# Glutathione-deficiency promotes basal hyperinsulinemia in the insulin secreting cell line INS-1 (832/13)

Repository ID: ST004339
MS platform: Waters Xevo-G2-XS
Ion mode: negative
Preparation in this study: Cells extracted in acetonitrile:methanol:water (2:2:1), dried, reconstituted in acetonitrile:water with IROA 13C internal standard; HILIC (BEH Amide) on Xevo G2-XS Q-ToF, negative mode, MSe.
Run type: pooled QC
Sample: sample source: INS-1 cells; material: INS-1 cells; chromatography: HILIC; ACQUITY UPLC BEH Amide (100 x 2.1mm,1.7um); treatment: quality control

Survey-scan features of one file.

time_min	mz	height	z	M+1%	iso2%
1.33	122.974	1.1e5	1	3	-
1.36	816.576	5.5e5	1	38	-
1.44	166.049	2.3e5	1	7	1
1.55	773.543	1.5e5	-	-	-
1.59	747.516	1.8e5	-	-	-
1.59	717.525	2.5e5	-	-	-
1.61	134.046	4.6e5	-	-	-
1.61	296.081	1.0e5	1	12	5
1.65	242.174	2.9e5	1	10	1
1.70	688.493	1.2e5	1	34	-
1.79	212.073	6.9e5	-	-	-
2.10	509.286	2.7e5	1	20	-
2.20	772.530	3.1e5	1	48	-
2.20	892.607	1.7e5	1	43	-
2.20	890.593	1.2e5	1	48	-
2.20	878.592	1.2e5	1	45	-
2.21	894.620	1.0e5	1	42	31
2.21	866.592	8.0e5	1	39	-
2.21	792.555	7.9e5	1	38	-
2.21	868.607	6.1e5	1	37	14
2.21	852.577	4.8e5	1	41	-
2.21	854.591	3.9e5	1	36	15
2.21	774.540	2.8e5	1	36	-
2.22	748.528	8.7e5	1	38	31
2.22	794.570	5.2e5	1	34	13
2.22	746.514	6.0e5	1	43	-
2.22	864.577	2.9e5	1	45	-
2.22	850.562	1.8e5	1	44	-
2.24	840.577	1.4e6	1	39	-
2.24	722.514	8.4e5	1	39	10
2.24	826.562	7.3e5	1	42	-
2.24	838.562	9.9e4	1	44	-
2.24	767.543	5.9e5	-	-	-
2.25	842.588	3.7e5	1	34	-
2.26	844.606	8.3e5	1	36	14
2.26	788.528	7.9e5	1	41	-
2.26	770.570	6.9e5	1	32	10
2.26	830.592	5.5e5	1	37	15
2.26	768.548	4.0e5	1	29	-
2.26	828.575	2.3e5	1	33	-
2.26	766.540	1.8e6	-	-	-
2.27	764.523	1.3e6	1	34	-
2.27	816.577	9.5e5	1	38	-
2.28	802.561	5.3e5	1	38	-
2.29	818.591	1.6e6	1	34	8
2.29	762.510	1.1e6	1	35	-
2.29	744.554	1.0e6	1	36	-
2.29	742.539	6.9e5	1	36	-
2.29	760.493	1.4e5	1	38	-
2.29	804.576	8.3e5	1	38	8
2.30	738.507	5.7e5	1	33	24
2.30	714.506	1.8e5	1	35	-
2.30	736.493	1.6e5	1	36	-
2.30	790.558	1.8e6	1	36	-
2.31	716.524	1.2e6	1	36	7
2.31	776.546	8.6e5	1	39	10
2.31	730.538	1.3e5	1	34	-
2.31	671.465	1.0e5	1	53	-
2.33	688.491	1.4e5	1	33	-
2.38	118.039	1.8e5	-	-	-
2.51	134.046	2.0e6	1	5	-
2.61	685.529	1.8e5	1	35	-
2.62	735.522	1.0e5	1	39	79
2.66	302.065	7.7e5	1	9	27
2.66	312.099	3.4e5	-	-	-
2.66	311.094	1.8e5	-	-	-
2.72	509.286	2.1e5	1	19	9
2.72	464.313	9.9e4	1	21	-
2.78	528.304	3.0e5	1	21	-
2.78	578.299	2.8e5	1	23	-
2.78	580.305	1.2e5	1	22	16
2.80	508.339	5.5e5	1	20	-
2.80	558.327	7.3e5	1	20	22
2.81	436.281	2.1e5	1	18	3
2.82	506.324	7.6e5	1	20	-
2.82	556.315	7.8e5	1	22	-
2.85	554.303	2.0e5	1	20	-
2.85	504.308	2.0e5	1	21	-
2.85	907.534	1.1e5	1	48	-
2.86	869.552	9.7e4	1	43	-
2.87	480.308	9.8e5	1	19	2
2.87	530.300	9.7e5	1	19	28
2.88	162.042	1.1e6	1	6	-
2.88	524.277	2.6e5	1	22	-
2.88	528.289	2.2e5	1	20	-
2.88	909.551	2.1e5	-	-	-
2.88	911.565	9.9e4	-	-	-
2.89	885.549	2.6e6	1	37	10
2.89	885.848	1.0e5	1	6	-
2.89	883.537	2.7e6	1	54	-
2.89	883.833	1.3e5	1	9	-
2.90	500.278	4.6e5	1	20	11
2.91	881.520	4.4e5	1	40	-
2.93	857.521	1.4e6	1	43	-
2.94	478.291	3.2e5	1	21	-
2.94	198.953	1.2e5	-	-	-
2.96	859.531	2.9e5	1	28	21
2.97	508.339	1.5e5	1	21	4
2.97	558.327	1.7e5	1	22	27
2.98	833.518	1.2e5	-	-	-
2.98	506.324	2.2e5	1	21	-
2.98	556.315	2.0e5	1	21	-
2.98	452.276	1.2e5	1	18	3
3.02	480.308	3.1e5	1	19	2
3.02	530.301	3.0e5	1	18	28
3.06	834.531	4.1e5	1	45	-
3.08	836.544	2.0e5	1	35	19
3.08	302.956	9.8e4	1	7	17
3.08	139.984	2.3e6	-	-	-
3.08	141.979	1.9e5	1	3	2
3.13	883.536	2.2e6	1	53	-
3.13	909.551	1.9e5	1	45	-
3.13	911.563	1.1e5	1	39	20
3.13	883.834	9.9e4	1	10	-
3.13	885.549	2.8e6	1	51	14
3.13	885.850	1.4e5	1	10	-
3.14	881.520	3.3e5	1	42	-
3.15	857.521	1.5e6	1	44	18
3.17	861.549	1.1e5	1	43	17
3.19	833.521	1.7e5	-	-	-
3.20	298.070	1.5e5	1	9	-
3.35	267.073	2.9e5	1	8	1
3.36	448.304	7.3e5	1	24	3
3.37	240.190	1.3e5	-	-	-
3.39	314.208	1.5e5	1	15	3
3.40	166.017	8.5e5	1	4	3
3.40	152.001	7.2e5	-	-	-
3.40	245.060	3.7e5	1	9	-
3.40	289.151	3.5e5	-	-	-
3.40	288.146	2.2e5	-	-	-
3.40	196.028	1.5e5	-	-	-
3.40	279.101	2.4e5	1	10	-
3.42	258.922	1.6e5	-	-	-
3.45	443.255	1.0e5	1	21	30
3.52	212.074	5.6e5	1	9	-
3.54	252.156	7.7e5	-	-	-
3.54	251.152	3.7e5	-	-	-
3.54	134.046	1.5e5	1	5	-
3.54	241.118	1.3e5	1	10	1
3.56	190.037	5.5e5	1	7	1
3.74	263.106	1.0e6	1	9	3
3.77	245.060	2.1e5	1	9	4
3.94	526.165	2.3e5	1	21	6
3.98	164.072	2.9e6	1	13	1
3.99	147.043	4.6e5	1	7	1
4.02	203.082	1.4e6	1	10	1
4.08	130.088	2.7e6	1	10	-
4.25	130.088	2.7e6	1	10	1
4.25	283.163	1.8e5	1	11	-
4.26	299.138	2.8e6	1	14	7
4.27	637.240	1.9e5	1	20	19
4.28	214.049	1.9e5	1	6	6
4.28	566.164	1.3e5	1	18	19
4.30	228.063	6.1e5	1	7	6
4.31	424.017	1.2e5	1	9	18
4.33	218.103	1.4e5	1	8	-
4.37	338.928	7.3e5	1	5	17
4.37	534.884	2.3e5	1	8	31
4.38	450.922	1.9e6	1	7	25
4.38	646.875	9.0e5	1	9	37
4.38	548.898	8.4e5	1	7	29
4.38	436.906	5.0e5	1	6	23
4.38	744.854	3.3e5	1	12	48
4.38	632.861	3.2e5	1	9	41
4.38	730.838	1.6e5	1	11	49
4.38	842.832	1.4e5	1	15	59
4.38	352.946	2.7e6	1	6	19
4.38	156.991	1.9e6	1	3	6
4.38	254.967	8.5e5	1	5	11
4.38	142.975	2.3e5	1	3	-
4.38	240.952	1.3e5	1	4	12
4.38	882.767	1.1e5	1	13	63
4.41	246.020	2.3e5	1	6	9
4.43	148.043	2.9e5	1	5	4
4.44	335.049	2.6e5	1	8	11
4.47	134.046	1.3e5	1	5	-
4.58	367.106	6.2e5	1	11	9
4.59	366.107	1.1e5	-	-	-
4.60	286.976	2.6e5	-	-	-
4.61	451.139	1.1e5	1	16	5
4.62	124.008	2.6e6	-	-	-
4.63	286.979	1.1e6	-	-	-
4.63	126.003	1.5e5	1	2	1
4.63	79.956	1.2e5	-	-	-
4.63	383.067	1.3e5	-	-	-
4.65	279.043	3.1e5	-	-	-
4.65	156.990	9.8e4	1	4	6
4.66	214.049	2.2e5	1	6	6
4.66	271.107	2.1e6	1	9	4
4.67	116.071	1.6e6	1	4	-
4.67	335.102	5.1e5	1	11	5
4.68	218.022	1.8e5	1	8	6
4.68	278.042	1.5e5	-	-	-
4.68	437.051	2.2e5	1	15	12
4.69	180.066	2.3e6	1	9	1
4.69	343.038	1.5e5	1	10	11
4.70	399.097	1.1e6	1	15	7
4.70	360.129	3.6e5	1	12	2
4.70	179.054	1.0e5	-	-	-
4.73	221.095	1.7e5	1	8	4
4.74	383.065	1.5e5	-	-	-
4.76	367.106	2.5e6	1	10	2
4.76	366.111	5.1e5	-	-	-
4.76	259.119	4.0e5	1	10	1
4.77	326.125	4.7e5	1	13	2
4.77	282.134	1.4e5	1	12	-
4.77	206.081	1.2e5	1	10	-
4.78	308.097	1.1e5	1	11	3
4.78	307.084	9.8e4	-	-	-
4.81	128.148	4.1e5	-	-	-
4.81	295.034	3.0e5	1	8	5
4.81	129.037	2.7e5	1	8	1
4.81	128.296	1.0e5	-	-	-
4.81	279.060	1.0e6	1	8	1
4.85	388.117	2.4e5	1	11	4
4.86	513.147	4.0e5	1	13	-
4.86	530.240	1.5e5	1	17	6
4.88	237.254	5.5e6	-	-	-
4.89	475.191	1.0e6	1	15	8
4.90	238.100	4.8e6	-	-	-
4.90	237.447	1.5e6	-	-	-
4.90	238.246	1.3e6	-	-	-
4.90	240.092	7.6e5	1	25	-
4.90	239.236	5.9e5	-	-	-
4.90	240.228	1.9e5	-	-	-
4.92	302.037	1.7e5	1	7	7
4.94	530.240	2.1e5	1	18	6
4.94	237.097	5.4e6	-	-	-
4.95	497.176	4.9e6	1	36	20
4.95	497.394	6.2e5	1	14	1
4.95	1017.337	2.9e5	1	30	20
4.95	757.254	2.9e5	1	25	15
4.95	497.685	1.5e5	1	45	3
4.95	498.503	1.0e5	-	-	-
4.95	552.221	2.2e5	1	16	-
4.96	579.176	1.3e5	1	17	10
4.96	661.178	1.1e5	1	19	10
4.96	319.094	2.3e6	1	10	4
4.96	401.095	4.2e5	1	10	4
4.97	483.099	5.2e5	1	11	4
4.97	565.105	4.9e5	1	13	5
4.97	647.108	3.0e5	1	15	6
4.97	729.112	1.9e5	1	18	7
4.98	811.116	1.5e5	1	19	9
4.98	127.001	2.2e5	-	-	-
4.98	724.986	1.2e5	1	13	4
4.98	893.119	1.0e5	1	22	10
4.99	888.994	1.6e5	1	19	-
4.99	806.991	1.5e5	-	-	-
4.99	358.995	1.1e5	-	-	-
5.00	970.998	1.8e5	-	-	-
5.00	1053.000	1.5e5	1	21	-
5.01	291.007	8.8e5	-	-	-
5.01	209.004	1.8e5	1	5	-
5.04	223.020	1.5e6	1	5	-
5.04	373.011	1.3e6	-	-	-
5.04	1135.005	1.2e5	1	25	10
5.04	305.341	1.2e5	-	-	-
5.07	619.021	2.4e6	1	11	2
5.07	537.018	2.3e6	1	8	-
5.07	455.014	1.6e6	1	7	-
5.07	687.008	3.9e5	1	12	3
5.07	605.005	3.5e5	1	11	3
5.07	522.999	2.6e5	1	10	2
5.07	769.011	2.2e5	1	16	5
5.07	440.998	1.5e5	1	5	-
5.07	851.016	1.5e5	1	18	6
5.07	933.020	1.4e5	-	-	-
5.07	1015.022	1.0e5	1	23	7
5.07	701.291	1.0e5	-	-	-
5.07	619.273	1.0e5	-	-	-
5.11	784.031	1.8e5	-	-	-
5.15	1111.042	4.1e5	-	-	-
5.15	469.426	1.7e5	-	-	-
5.15	389.031	9.8e4	-	-	-
5.15	701.024	3.0e6	-	-	-
5.15	470.034	7.6e5	-	-	-
5.15	469.248	4.3e5	-	-	-
5.15	387.226	4.0e5	-	-	-
5.16	783.028	1.3e6	-	-	-
5.16	865.032	9.2e5	1	17	4
5.17	702.028	2.9e5	-	-	-
5.17	947.037	8.0e5	1	18	5
5.17	1193.046	3.1e5	1	26	-
5.18	552.035	1.2e6	1	18	-
5.18	1029.039	5.8e5	1	21	6
5.18	1045.061	1.2e5	1	15	-
5.18	715.043	1.1e7	1	15	-
5.18	633.039	1.0e7	-	-	-
5.18	387.028	7.7e6	-	-	-
5.18	797.046	6.2e6	-	-	-
5.18	1043.057	2.2e6	-	-	-
5.18	715.311	6.4e5	-	-	-
5.18	633.292	5.6e5	-	-	-
5.18	387.387	1.7e5	-	-	-
5.19	469.031	8.3e6	-	-	-
5.19	305.024	5.5e6	-	-	-
5.20	551.034	1.1e7	-	-	-
5.21	1125.058	1.5e6	1	23	7
5.21	633.499	2.0e5	1	11	-
5.21	471.033	1.2e5	1	12	2
5.21	879.048	4.1e6	1	17	4
5.21	961.052	3.6e6	1	17	5
5.21	634.040	1.5e6	1	20	2
5.21	798.048	9.1e5	1	25	-
5.21	551.270	6.4e5	-	-	-
5.21	388.029	5.9e5	-	-	-
5.21	1044.058	4.5e5	-	-	-
5.21	717.043	3.8e5	-	-	-
5.21	797.329	2.7e5	-	-	-
5.21	305.200	2.7e5	-	-	-
5.21	551.462	2.2e5	-	-	-
5.21	715.530	1.9e5	-	-	-
5.21	879.345	1.8e5	-	-	-
5.21	551.573	1.4e5	1	50	-
5.21	961.363	1.4e5	-	-	-
5.21	633.616	1.3e5	1	24	-
5.21	715.655	1.3e5	1	33	-
5.21	715.165	1.0e5	-	-	-
5.23	306.027	3.5e5	-	-	-
5.23	1149.021	3.4e5	1	23	-
5.24	1067.016	4.2e5	1	20	6
5.24	985.013	4.9e5	1	17	6
5.25	903.009	4.6e5	1	16	5
5.25	821.004	4.4e5	1	14	4
5.25	141.016	2.3e6	1	3	1
5.25	739.001	3.8e5	1	12	3
5.26	656.997	2.6e5	1	11	4
5.26	574.994	1.3e5	1	12	10
5.26	724.986	1.3e5	1	13	4
5.41	237.090	3.8e5	1	8	4
5.49	200.053	1.1e5	-	-	-
5.50	259.090	6.3e5	1	7	1
5.50	118.049	3.2e5	1	3	1
5.54	245.044	1.3e6	-	-	-
5.56	286.061	1.6e6	1	7	4
5.56	196.028	1.4e5	1	5	4
5.58	367.062	1.2e5	1	10	5
5.63	195.052	1.2e6	1	4	1
5.67	216.100	1.6e5	-	-	-
5.74	286.061	3.0e6	1	11	6
5.74	166.017	1.2e6	1	4	3
5.75	595.112	5.2e5	1	13	8
5.79	193.063	1.2e5	1	7	-
5.84	313.113	2.3e6	1	11	1
5.84	145.062	3.0e6	1	8	1
5.84	127.051	1.2e6	-	-	-
5.84	265.083	2.8e5	1	10	-
5.84	237.090	2.5e5	-	-	-
5.84	109.039	1.0e5	1	5	-
5.85	128.036	2.7e5	1	4	-
5.95	154.060	1.0e5	1	6	-
5.99	122.072	1.3e5	1	6	-
6.01	313.113	1.6e5	1	9	2
6.02	272.086	1.4e5	1	7	-
6.02	423.166	1.1e5	1	13	-
6.03	302.099	2.7e5	1	8	2
6.03	242.082	2.6e6	1	9	1
6.03	316.116	1.6e6	1	8	1
6.03	256.096	1.5e5	1	7	-
6.03	428.108	1.3e5	1	10	2
6.03	171.006	1.1e5	1	3	-
6.05	280.105	1.1e6	1	9	1
6.05	160.062	3.8e5	1	5	-
6.11	343.125	1.2e5	1	11	2
6.15	237.090	1.3e5	1	9	-
6.16	179.054	2.6e5	1	6	1
6.17	378.151	9.9e4	1	14	3
6.20	214.049	2.5e6	1	6	1
6.20	451.087	5.0e5	1	8	2
6.29	568.205	1.0e5	1	6	-
6.30	389.126	2.7e5	-	-	-
6.30	388.121	1.4e5	-	-	-
6.31	416.144	1.7e5	1	2	2
6.31	591.247	1.4e5	1	11	6
6.31	590.241	1.1e5	-	-	-
6.31	413.170	3.6e5	-	-	-
6.31	412.168	1.9e5	-	-	-
6.31	353.150	1.4e5	1	2	2
6.32	145.061	1.2e5	-	-	-
6.33	266.087	2.3e5	-	-	-
6.37	288.091	3.6e5	1	9	-
6.37	315.083	2.3e5	1	15	3
6.38	128.034	2.0e6	1	3	-
6.38	102.055	7.4e5	1	3	-
6.38	147.048	3.1e5	-	-	-
6.38	146.168	3.0e5	-	-	-
6.39	445.157	7.5e5	1	15	2
6.39	308.102	1.1e6	1	9	-
6.39	188.058	2.7e5	1	6	-
6.40	307.115	1.8e6	-	-	-
6.40	187.071	6.9e5	-	-	-
6.40	264.110	1.2e5	1	8	-
6.40	170.046	1.0e5	1	7	-
6.42	231.063	4.1e5	1	7	1
6.46	261.071	3.5e5	1	7	-
6.46	294.082	1.0e5	1	9	2
6.47	88.039	1.9e5	1	3	-
6.47	132.029	1.8e6	1	4	1
6.47	287.049	1.5e5	1	7	-
